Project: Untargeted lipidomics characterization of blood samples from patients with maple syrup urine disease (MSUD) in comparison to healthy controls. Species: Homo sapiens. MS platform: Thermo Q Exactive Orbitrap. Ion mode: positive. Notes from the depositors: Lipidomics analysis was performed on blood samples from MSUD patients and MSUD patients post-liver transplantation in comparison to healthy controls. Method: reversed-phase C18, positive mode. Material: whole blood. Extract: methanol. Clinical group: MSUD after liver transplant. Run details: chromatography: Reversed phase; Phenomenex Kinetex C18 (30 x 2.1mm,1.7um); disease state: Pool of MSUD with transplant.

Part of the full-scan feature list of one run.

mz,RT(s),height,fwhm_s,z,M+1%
161.1326,201,1.6e5,4,-,-
273.1671,201,9.4e4,17,-,-
970.8444,201,8.6e4,5,-,-
895.7360,203,2.9e5,6,-,-
689.5836,203,2.8e5,5,1,44
878.7804,203,2.3e5,5,1,52
903.7801,203,2.2e5,6,1,69
946.8432,203,1.6e5,6,1,70
893.7216,203,1.6e5,6,-,-
911.7085,203,1.6e5,6,1,52
812.6733,203,1.5e5,9,-,-
666.6163,203,1.2e5,8,-,-
413.2661,203,1.1e5,34,-,-
850.7478,203,9.8e4,8,-,-
261.1308,203,7.8e4,12,-,-
786.6572,203,7.4e4,5,-,-
262.1499,203,7.2e4,24,-,-
202.0924,203,6.9e4,24,-,-
219.0904,203,5.5e4,25,-,-
465.3770,203,4.7e4,12,-,-
857.7533,204,2.9e5,8,-,-
972.8584,204,2.8e5,5,-,-
897.7517,204,2.8e5,4,1,59
876.7654,204,1.9e5,9,1,65
933.8289,204,1.7e5,6,-,-
656.5989,204,1.3e5,5,-,-
944.8277,204,9.0e4,10,1,81
664.4577,204,5.1e4,5,-,-
931.8093,205,2.8e5,9,-,-
960.8588,205,2.5e5,8,1,64
873.7479,205,2.2e5,5,-,-
883.7658,205,1.8e5,15,-,-
974.8737,205,1.7e5,6,1,66
928.7718,205,1.1e5,8,-,-
439.3815,205,9.0e4,28,-,-
429.3726,206,2.2e5,13,1,34
957.8268,206,1.2e5,9,-,-
405.3001,206,7.8e4,91,-,-
805.7097,208,1.7e5,6,-,-
421.3216,208,4.9e4,17,-,-
